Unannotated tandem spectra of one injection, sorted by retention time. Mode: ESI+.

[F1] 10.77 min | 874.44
165.0699,11 166.0772,18 181.1009,36 191.0853,4 194.0728,5 209.0957,100 210.0991,14 226.1225,6 446.2056,4 460.2152,5 529.2602,11 543.2658,6 561.2804,4 563.2607,19 564.2599,7 573.2507,11 577.2770,22 578.2800,4 591.2555,34 592.2597,13 605.2696,43 606.2725,13 705.3358,28 706.3437,5 719.3477,29 720.3563,13 846.4509,5 874.4468,18

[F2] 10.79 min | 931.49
159.0915,20 188.0705,51 191.1178,22 205.0968,48 219.1126,38 263.1017,18 267.1487,51 295.1435,29 302.1134,22 320.1236,100 321.1257,14 321.1594,29 341.1808,14 366.1806,37 410.1705,54 467.1910,22 481.2082,21 507.2202,16 576.2401,16 673.2924,15 700.4503,13 768.3696,14 786.3799,70 787.3823,23 803.4010,12 855.4026,41 856.4084,19 883.3989,13

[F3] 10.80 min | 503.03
70.0658,4 99.0919,4 112.0760,5 115.0869,4 123.0555,5 140.0701,8 172.0986,6 173.0709,5 221.9912,5 223.9887,4 249.0018,4 251.0176,100 252.0204,20 253.0151,91 254.0187,11 263.0186,10 265.0153,8 275.0172,6 277.0153,8 428.9410,40 429.9438,8 445.2678,4 459.9861,6 471.9839,6

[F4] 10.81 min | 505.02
70.0660,5 115.0866,7 129.0906,2 140.0707,3 172.0999,5 173.0706,6 174.0555,3 223.9900,5 250.9974,3 251.0206,8 252.0217,6 253.0154,100 254.0184,19 265.0150,9 270.1252,3 277.0152,8 278.0179,3 429.9436,6 430.9399,19 431.9438,4

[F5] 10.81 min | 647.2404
531.2650,5 549.2785,9 629.2298,100 630.2330,29 647.2369,12

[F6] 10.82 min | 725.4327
431.0229,2 520.0302,2 521.3485,2 673.4942,2 691.4379,100 691.9402,88 692.4412,41 692.9399,11

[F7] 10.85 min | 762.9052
107.9669,11 165.9253,20 167.9229,2 495.3227,2 549.7201,2 575.5005,4 691.4379,100 691.9396,58 692.4375,27 692.9410,3 732.3436,3

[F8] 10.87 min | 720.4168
381.0163,3 508.4197,3 549.3288,3 549.4869,15 564.5074,4 691.4384,100 691.9389,91 692.4404,52 692.9437,12

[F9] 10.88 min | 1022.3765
115.0865,4 135.8555,3 135.8861,3 418.4537,3 754.6999,4 988.3521,5 988.6443,4 989.3549,41 990.3533,100 991.3600,54 1004.3652,6 1020.3742,5 1022.3764,83

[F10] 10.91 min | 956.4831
79.9040,3 92.1188,4 195.1330,4 306.6698,4 376.2690,5 924.4577,100 925.4558,48 956.4862,66

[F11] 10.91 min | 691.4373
97.1016,2 107.0861,3 109.1015,2 121.1014,2 123.0808,2 123.1176,2 149.1319,2 155.1060,2 183.1379,2 223.1689,3 307.2242,2 495.3308,2 496.3350,2 549.3207,3 549.4872,87 550.4904,50 551.4926,9 682.4312,6 682.9347,2 691.4382,100

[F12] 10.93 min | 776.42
107.9671,38 192.9438,4 322.7902,2 439.4785,2 587.0095,3 601.3539,3 606.8715,2 671.2518,2 677.6399,3 691.4380,100 691.9399,73 692.4421,38 692.9381,9 707.4078,3

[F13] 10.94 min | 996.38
270.1233,24 557.2518,10 561.2440,25 575.2618,48 576.2615,19 589.2391,10 603.2586,57 641.1738,20 651.1581,12 655.1883,25 665.1693,20 669.1673,72 670.1744,10 683.1802,100 684.1855,31 685.1850,22 699.2014,12 703.3202,49 704.3237,9 717.3314,66 718.3364,23 731.3449,19 783.2446,47 797.2631,68 798.2656,26 964.3591,22 977.3469,11 978.3480,12

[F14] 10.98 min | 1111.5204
99.8881,5 102.9389,6 115.0869,8 182.1542,7 193.1331,7 195.1485,7 200.1391,20 221.1287,13 267.7679,6 280.1298,48 308.1255,100 309.1260,6 365.1842,9 393.1767,38 403.1939,8 407.1911,10 415.0311,6 460.2186,11 559.2645,8 563.2605,20 573.2485,21 577.2742,52 578.2800,7 587.2575,27 591.2542,10 605.2634,39 666.3094,6

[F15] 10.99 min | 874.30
149.1868,2 165.0694,9 166.0773,22 167.0812,4 177.9055,3 181.1008,41 182.1039,4 191.0851,4 194.0724,6 209.0957,100 210.0991,16 226.1223,7 304.9331,4 366.8607,4 564.1271,4 755.3596,5 770.2741,5

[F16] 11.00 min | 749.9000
138.9062,22 140.9032,11 184.0730,4 280.1326,3 307.2267,3 329.1315,3 553.1311,3 577.5187,33 578.5197,12 691.4374,100 691.9387,97 692.4387,35 692.9412,10 693.4415,3 736.3807,3

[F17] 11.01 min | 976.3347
70.9467,2 72.0288,2 92.1073,4 93.0569,2 114.8818,2 344.8230,2 350.9930,2 361.6798,2 576.8508,2 586.1445,2 598.2975,2 612.1744,2 948.3317,4 974.3171,3 976.3344,100

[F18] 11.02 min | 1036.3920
115.0865,7 123.9954,6 326.0441,5 326.1102,5 600.6678,6 641.3491,6 1003.3655,27 1004.3648,100 1005.3677,47 1018.3749,28 1019.3665,8 1034.3907,8 1036.3928,66

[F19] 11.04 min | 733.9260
107.9671,36 549.3224,2 682.9340,2 691.4382,100 691.9396,83 692.4407,44 692.9431,7

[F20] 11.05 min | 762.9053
107.9669,12 165.9251,21 167.9229,3 691.4381,100 691.9387,66 692.4418,25 692.9395,3

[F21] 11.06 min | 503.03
89.0602,3 99.0920,6 131.0732,3 172.0990,11 209.9908,3 211.9886,4 221.9912,9 223.9893,8 237.0024,3 249.0022,5 251.0177,100 252.0208,22 253.0151,97 254.0184,11 263.0185,9 265.0140,7 275.0175,8 277.0157,7 427.9473,5 428.9417,44 429.9452,11 445.2709,3

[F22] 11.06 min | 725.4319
133.0856,2 495.3311,4 691.3185,4 691.4379,94 691.8197,3 691.9404,100 692.4408,38 692.9376,14

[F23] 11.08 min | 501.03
70.0658,3 99.0919,3 115.0863,2 172.0990,5 209.9913,2 221.9908,6 249.0011,3 251.0173,100 252.0204,12 263.0170,9 275.0171,7 426.9437,30 427.9449,6 457.9850,3

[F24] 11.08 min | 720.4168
208.1646,2 219.0832,3 451.0876,2 495.3275,4 549.4880,11 564.5085,4 691.4380,100 691.9402,72 692.4416,50 692.9439,7

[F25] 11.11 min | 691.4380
109.1016,5 123.1169,2 135.1168,3 183.1378,3 237.2207,2 239.2367,6 307.2238,3 495.3287,3 549.3228,7 549.4868,90 549.8293,2 550.4910,43 551.4954,9 559.3154,2 593.8765,2 682.4288,2 682.9377,2 691.4376,100

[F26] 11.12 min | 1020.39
73.8978,2 92.0992,8 100.0406,2 115.0874,2 242.2296,2 266.1886,2 395.8265,2 902.1055,2 988.3450,17 989.3607,8 1002.3654,3 1003.3712,3 1018.3995,4 1020.3953,100

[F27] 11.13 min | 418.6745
60.0816,11 126.0248,3 140.0401,3 185.0979,34 186.1013,3 337.1309,12 365.6618,4 366.6695,99 367.1724,52 367.6741,18 368.1727,3 396.6800,100 397.1815,60 397.6815,20 398.1828,4 418.6754,3

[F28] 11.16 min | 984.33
173.0704,8 221.1279,9 270.1232,6 385.1869,7 403.1967,11 420.2220,6 460.2207,10 557.2532,20 558.2473,5 575.2627,58 576.2672,21 589.2426,7 603.1703,6 603.2560,38 604.2609,18 637.1796,5 655.1834,38 665.1696,12 683.1797,100 684.1825,28 685.1829,6 717.3303,38 718.3373,24 718.8989,7 797.2606,53 798.2661,19 952.4579,9 984.3179,19

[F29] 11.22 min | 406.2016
94.0655,3 119.0602,2 195.0912,4 212.1179,100 213.1212,14 313.1440,8 406.2019,23

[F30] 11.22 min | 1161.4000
165.1024,7 200.1394,14 280.1306,50 308.1248,97 309.1292,11 357.1549,11 365.1834,36 393.1768,100 394.1819,9 414.1770,8 473.3971,8 513.2187,8 529.2189,33 547.2314,48 557.2091,8 575.2258,39 609.1464,24 627.1552,31 637.1409,71 638.1415,26 655.1511,90 656.1515,34 689.3052,30 769.2313,54 770.2343,28 770.5379,9 797.2236,9 837.2449,10

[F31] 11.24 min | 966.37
270.1238,37 385.1872,32 403.2000,28 557.2536,28 561.2460,38 562.2534,13 575.2612,74 576.2631,29 589.2428,36 603.2559,81 604.2624,29 655.1779,28 657.1774,31 669.1685,41 671.1639,31 683.1838,65 684.1904,43 685.1826,83 686.1808,31 703.3196,32 704.3236,14 717.3369,100 718.3329,58 783.2474,24 785.2425,14 797.2639,26 798.2629,26 799.2608,51

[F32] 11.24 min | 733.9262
107.9670,39 495.3308,3 549.3227,3 682.4333,2 691.4382,100 691.9395,88 692.4410,46 692.9417,10

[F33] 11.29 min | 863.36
156.1016,22 227.1749,27 284.1387,16 298.2119,77 312.2271,19 366.2748,23 394.0752,30 408.0910,100 497.2511,18 525.2433,19 539.2627,18 543.2574,17 557.2688,23 566.1588,21 580.1752,60 607.2289,16 626.3644,20 704.2756,52 705.2742,25 706.2921,79 707.2968,32 720.3108,21 732.2708,31 750.2804,56 751.2816,21 764.2971,32 835.3690,26 863.3538,24

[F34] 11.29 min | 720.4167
109.8953,2 121.8485,2 201.8493,3 244.1821,2 385.7765,2 409.0233,3 471.8741,2 495.3259,4 549.4858,12 563.5069,4 564.5067,14 565.5092,3 578.5131,4 691.4383,100 691.9404,80 692.4403,40 692.9395,10 693.4441,4

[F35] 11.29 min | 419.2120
146.0599,5 349.6805,3 353.6645,63 354.1660,26 354.6668,7 362.6700,100 363.1714,44 363.6723,12 374.1779,16 374.6788,7 375.1803,2 419.2116,3

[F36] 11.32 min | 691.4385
107.0857,2 109.1015,4 135.1168,2 183.1380,4 237.2211,4 239.2368,2 307.2235,4 495.3257,4 549.4872,77 549.8253,2 550.4910,39 551.4959,7 666.9227,2 682.4316,6 682.9336,2 691.4380,100

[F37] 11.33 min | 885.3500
127.0323,5 162.2016,5 209.0961,11 585.2589,7 622.0170,6 754.2515,57 755.2534,8 768.2690,100 769.2715,53

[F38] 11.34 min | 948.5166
91.0438,5 92.1066,9 115.0868,23 221.1280,9 337.2270,6 365.8492,5 399.2026,7 474.2329,24 475.2361,9 557.2867,20 558.2886,7 573.2780,7 591.2917,59 592.2998,12 601.2790,12 619.2876,100 620.2894,30 730.5969,6 733.3657,61 734.3577,17 751.3582,7 825.6114,6

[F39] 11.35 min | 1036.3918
92.0995,11 497.2403,2 740.8870,2 766.2308,3 1002.3649,8 1003.3713,34 1004.3655,100 1005.3693,49 1008.4000,3 1018.3976,2 1034.3948,4 1036.3926,76

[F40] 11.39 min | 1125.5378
115.0866,13 193.1335,12 195.1497,10 214.1544,25 221.1286,21 239.1387,6 280.1302,56 308.1252,100 309.1293,11 349.1281,5 365.1230,6 379.1991,20 385.1878,6 403.1986,12 407.1927,60 408.1976,12 442.2101,5 460.2169,14 543.2744,16 559.2642,18 577.2764,56 578.2830,16 587.2604,36 605.2713,62 606.2727,14 719.3472,28 720.3511,12 801.3866,5

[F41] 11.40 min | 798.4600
128.1069,12 156.1021,13 241.1908,30 297.1234,15 302.1854,13 311.2066,13 312.2274,70 313.2239,13 330.1808,91 380.2913,15 466.3031,16 502.2653,40 513.2821,20 514.3000,14 529.3151,14 541.2765,23 559.2880,19 587.3553,24 615.3506,17 624.3853,14 640.3796,57 642.3965,97 668.3755,61 672.3705,12 686.3868,100 691.4379,11 771.4763,36 781.4609,11

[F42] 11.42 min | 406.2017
94.0656,2 119.0607,2 195.0916,5 212.1179,100 213.1212,14 313.1442,8 406.2015,24

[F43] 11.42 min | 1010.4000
214.1437,9 225.1021,9 270.1233,9 385.1863,14 403.1973,18 460.2180,9 557.2535,18 575.2603,39 576.2659,16 603.2548,42 604.2613,11 637.1743,11 655.1876,27 656.1887,10 665.1706,22 683.1816,100 684.1851,37 699.3227,10 717.3338,81 718.3391,25 779.2493,10 797.2596,82 798.2637,36 865.2815,13 978.3639,14 979.3665,10 991.3408,11 992.3610,9

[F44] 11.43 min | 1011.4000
270.1234,17 385.1867,16 403.1966,15 460.2170,9 557.2496,18 559.2635,11 575.2609,51 576.2633,9 603.2554,48 637.1792,9 655.1870,27 657.1863,11 665.1702,21 667.1726,10 683.1810,90 684.1813,17 685.1799,41 697.1996,14 699.3246,12 717.3343,100 718.3381,17 731.3469,11 797.2604,94 798.2629,17 799.2581,38 811.2805,13 900.4606,15 980.3781,25

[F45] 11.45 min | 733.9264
107.9671,36 495.3280,3 549.3224,3 682.4316,3 691.4382,100 691.9397,82 692.4413,47 692.9433,10

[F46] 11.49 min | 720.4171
175.0135,2 235.2947,2 394.8347,3 450.2530,2 495.3259,3 549.4883,20 564.5068,12 565.5088,4 588.3506,3 691.4385,100 691.9387,90 692.4436,38 692.9429,10

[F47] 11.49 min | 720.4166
394.0845,2 459.9471,3 549.4862,17 564.5076,9 578.5204,3 588.3559,8 682.4384,3 691.4383,100 691.9404,86 692.4431,33 692.9398,12

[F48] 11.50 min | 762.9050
107.9673,15 165.9255,24 167.9224,7 409.0233,7 532.3409,2 575.5044,7 691.4383,100 691.9390,82 692.4396,36 692.9406,7

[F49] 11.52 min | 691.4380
97.0651,2 109.1015,3 121.1011,3 237.2204,5 239.2372,2 307.2248,3 495.3296,4 549.3204,6 549.4879,100 549.8268,3 550.4903,74 551.4949,15 595.3599,2 682.4301,2 682.9314,2 691.4382,93

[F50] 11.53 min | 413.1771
127.0367,2 209.0780,26 210.0815,1 213.0733,5 223.0934,8 227.0886,44 228.0919,4 241.1040,4 301.1387,1 309.1302,48 310.1336,9 313.1252,34 314.1283,5 327.1405,17 328.1442,1 413.1773,100

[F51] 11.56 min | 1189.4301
221.1280,10 280.1303,43 308.1250,100 365.1827,13 379.1993,12 385.1858,11 393.1778,63 394.1802,11 407.1924,32 557.2495,15 561.2441,12 575.2590,17 589.2386,13 603.2559,19 637.1780,14 641.1693,10 651.1552,32 655.1812,13 665.1701,45 666.1743,15 669.1660,41 683.1800,52 684.1811,15 703.3188,11 717.3359,19 783.2451,22 797.2621,29 865.2834,11

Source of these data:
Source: Theonella swinhoei
Acquired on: Q Exactive
Preparation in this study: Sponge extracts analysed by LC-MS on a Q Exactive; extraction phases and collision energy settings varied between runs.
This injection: material: sponge tissue
Dataset: Theonella swinhoei (white chemotype)
